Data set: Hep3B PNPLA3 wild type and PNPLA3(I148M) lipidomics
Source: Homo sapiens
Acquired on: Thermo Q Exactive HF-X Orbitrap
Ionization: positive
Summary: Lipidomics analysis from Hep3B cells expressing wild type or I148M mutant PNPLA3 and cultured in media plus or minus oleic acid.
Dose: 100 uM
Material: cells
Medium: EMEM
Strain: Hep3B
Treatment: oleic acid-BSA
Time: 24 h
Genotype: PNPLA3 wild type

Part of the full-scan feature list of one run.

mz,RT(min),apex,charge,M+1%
428.373,3.82,8.9e5,1,31
353.266,3.82,6.7e5,1,19
651.442,3.84,8.3e5,1,22
584.473,3.85,2.8e6,1,34
540.447,3.91,3.5e6,1,33
524.407,3.96,9.1e5,1,29
352.246,3.96,7.1e5,-,-
496.420,3.97,3.3e6,1,33
527.897,4.00,6.9e5,-,-
520.880,4.00,6.6e5,-,-
676.454,4.01,3.7e6,1,40
527.379,4.01,1.4e6,1,14
562.326,4.01,7.7e5,1,32
504.306,4.03,9.3e5,1,28
265.252,4.03,9.2e5,1,19
761.573,4.03,7.7e5,1,40
341.305,4.03,6.8e5,1,25
441.252,4.03,6.3e5,1,23
379.281,4.05,5.6e6,1,24
452.394,4.05,2.3e6,1,28
743.560,4.05,2.0e6,1,43
738.605,4.05,1.4e6,1,48
339.289,4.05,1.2e6,1,24
357.299,4.05,1.2e6,1,21
756.615,4.05,7.1e5,1,40
735.575,4.05,6.5e5,1,50
550.386,4.06,7.5e6,1,33
408.368,4.12,1.8e6,1,23
391.341,4.12,8.3e5,1,24
508.340,4.15,1.0e6,1,30
570.476,4.17,3.4e6,1,36
364.342,4.22,6.7e5,1,25
430.364,4.51,1.8e6,1,24
228.196,4.51,9.6e5,1,17
538.387,4.51,8.3e5,1,30
226.180,4.51,8.0e5,1,12
431.384,4.51,7.7e5,1,30
408.308,4.51,7.4e5,1,26
508.376,4.73,8.1e5,1,30
628.194,4.89,1.2e6,1,58
538.386,4.95,1.9e6,1,27
510.392,4.95,9.8e5,-,-
430.364,4.98,1.1e6,1,29
746.671,4.98,8.1e5,-,-
244.191,4.98,6.4e5,1,13
228.196,5.00,1.1e6,1,14
725.687,5.17,6.8e5,-,-
745.656,5.18,4.4e6,-,-
746.672,5.23,1.8e6,1,61
429.210,5.25,1.2e6,1,22
284.295,5.31,6.1e5,-,-
839.624,5.31,5.9e5,2,79
723.600,5.46,5.2e6,1,50
739.573,5.46,1.4e6,1,52
327.227,5.46,6.1e5,1,18
288.922,5.46,6.0e5,-,-
704.632,5.48,9.4e5,1,21
352.245,5.48,5.9e5,1,24
718.646,5.52,1.2e6,1,51
746.672,5.54,1.7e6,1,62
746.660,5.55,1.7e6,-,-
436.325,5.60,1.5e6,1,16
464.373,5.63,8.9e5,-,-
869.146,5.65,7.1e5,2,63
490.388,5.66,6.1e5,-,-
450.357,5.68,2.0e6,-,-
464.336,5.70,2.7e6,1,29
868.644,5.70,7.1e5,-,-
787.569,5.73,5.5e5,-,-
520.435,5.74,1.3e6,-,-
819.516,5.76,4.5e6,1,52
209.081,5.76,3.5e6,1,10
279.159,5.76,3.1e6,1,14
408.310,5.76,7.7e5,-,-
451.361,5.76,5.9e5,-,-
438.318,5.79,6.0e5,1,35
435.321,5.80,5.2e6,-,-
393.298,5.93,7.1e5,1,22
578.418,6.01,1.3e6,1,35
552.402,6.06,1.4e6,1,35
536.371,6.06,8.3e5,1,30
739.573,6.18,9.4e5,1,50
760.691,6.18,6.7e5,-,-
759.672,6.18,6.1e5,-,-
745.656,6.20,7.3e6,1,41
723.600,6.20,6.9e6,1,49
665.597,6.20,2.0e6,1,52
683.608,6.20,1.9e6,1,52
699.603,6.20,1.5e6,1,52
725.687,6.21,1.8e6,1,40
747.678,6.21,1.1e6,1,29
926.687,6.24,1.1e6,2,103
526.431,6.25,2.4e6,1,30
367.336,6.27,1.0e6,1,28
401.341,6.35,1.0e6,1,30
386.341,6.35,7.2e5,1,29
643.150,6.38,6.6e5,3,118
702.214,6.39,1.7e6,1,69
955.709,6.39,8.8e5,2,102
338.341,6.43,1.9e6,1,27
725.608,6.51,1.0e6,-,-
790.588,6.51,7.4e5,1,44
662.497,6.52,6.3e5,3,137
702.536,6.54,1.6e6,1,37
739.573,6.54,1.3e6,1,49
984.729,6.54,8.3e5,2,112
614.483,6.55,2.3e6,1,38
703.628,6.57,5.3e6,1,30
570.457,6.57,2.6e6,1,37
759.672,6.57,7.6e5,-,-
745.656,6.58,7.7e6,1,42
723.601,6.58,7.7e6,1,50
658.510,6.58,2.0e6,-,-
725.687,6.58,1.9e6,1,47
699.603,6.58,1.8e6,1,49
747.678,6.58,1.1e6,-,-
364.357,6.58,8.7e5,1,27
483.408,6.58,5.8e5,-,-
681.845,6.68,6.5e5,3,137
1013.751,6.70,5.9e5,2,115
494.360,6.74,9.6e5,1,27
395.313,6.74,8.2e5,1,30
701.192,6.82,6.2e5,3,136
364.357,6.83,8.0e5,1,30
538.423,6.88,5.9e5,1,37
463.353,6.89,1.2e6,-,-
482.324,6.89,8.9e5,-,-
859.605,7.03,7.8e5,1,64
464.373,7.06,1.1e6,1,34
441.297,7.08,4.7e6,1,29
419.315,7.08,4.4e6,1,28
457.271,7.08,1.3e6,-,-
760.692,7.08,7.6e5,1,61
665.597,7.09,2.5e6,1,50
729.650,7.09,1.3e6,1,61
352.246,7.12,6.6e5,1,25
312.326,7.13,5.9e5,1,16
683.608,7.15,2.3e6,1,48
718.646,7.15,1.7e6,1,47
338.341,7.25,2.0e6,1,23
470.420,7.27,9.8e5,1,33
492.402,7.27,7.9e5,1,35
360.323,7.27,6.7e5,1,20
647.512,7.33,6.4e5,-,-
297.279,7.39,2.1e6,1,19
776.232,7.42,9.5e5,1,74
729.650,7.47,8.2e5,1,53
745.656,7.50,6.9e6,1,42
884.543,7.50,4.3e6,1,55
385.273,7.50,2.9e6,1,26
867.517,7.50,9.3e5,1,48
747.675,7.50,7.3e5,1,27
748.547,7.50,7.1e5,1,42
889.499,7.50,5.4e5,1,61
725.687,7.51,1.2e6,1,44
759.672,7.53,7.1e5,-,-
606.449,7.56,1.7e6,1,41
564.402,7.59,8.5e5,1,39
673.528,7.60,2.5e6,1,41
650.475,7.63,6.8e5,1,47
774.564,7.65,9.2e5,1,46
860.543,7.74,6.2e5,1,55
836.544,7.91,6.3e5,1,51
676.491,7.96,7.5e5,1,40
720.517,8.04,7.8e5,1,44
366.373,8.05,1.3e6,1,27
661.528,8.11,1.8e6,1,37
822.564,8.22,6.8e5,1,50
750.564,8.24,8.7e5,1,44
798.564,8.30,1.2e6,1,49
886.559,8.30,7.5e5,1,55
818.590,8.36,9.3e5,-,-
824.580,8.36,7.2e5,-,-
776.579,8.40,2.5e6,1,48
719.570,8.40,1.3e6,1,44
687.543,8.48,9.0e5,1,40
752.522,8.54,4.8e6,1,47
850.251,8.54,7.9e5,1,86
717.554,8.61,2.3e6,1,39
429.372,8.61,1.8e6,-,-
430.379,8.61,1.4e6,1,35
469.365,8.61,1.2e6,1,40
448.391,8.61,7.2e5,1,35
679.575,8.69,1.4e6,-,-
271.151,8.69,8.2e5,-,-
828.554,8.69,6.6e5,1,52
680.578,8.73,7.3e5,-,-
812.544,8.76,8.4e5,1,50
520.434,8.76,7.3e5,1,29
659.600,8.76,7.0e5,-,-
498.451,8.78,6.4e5,1,29
736.491,8.80,1.4e6,1,46
566.454,8.80,1.2e6,1,32
1022.662,8.80,8.9e5,1,66
674.619,8.81,6.9e5,-,-
640.585,8.81,6.0e5,1,27
874.543,8.81,6.0e5,1,43
597.487,8.82,5.5e5,1,54
657.592,8.84,5.0e6,1,47
639.582,8.85,1.2e6,-,-
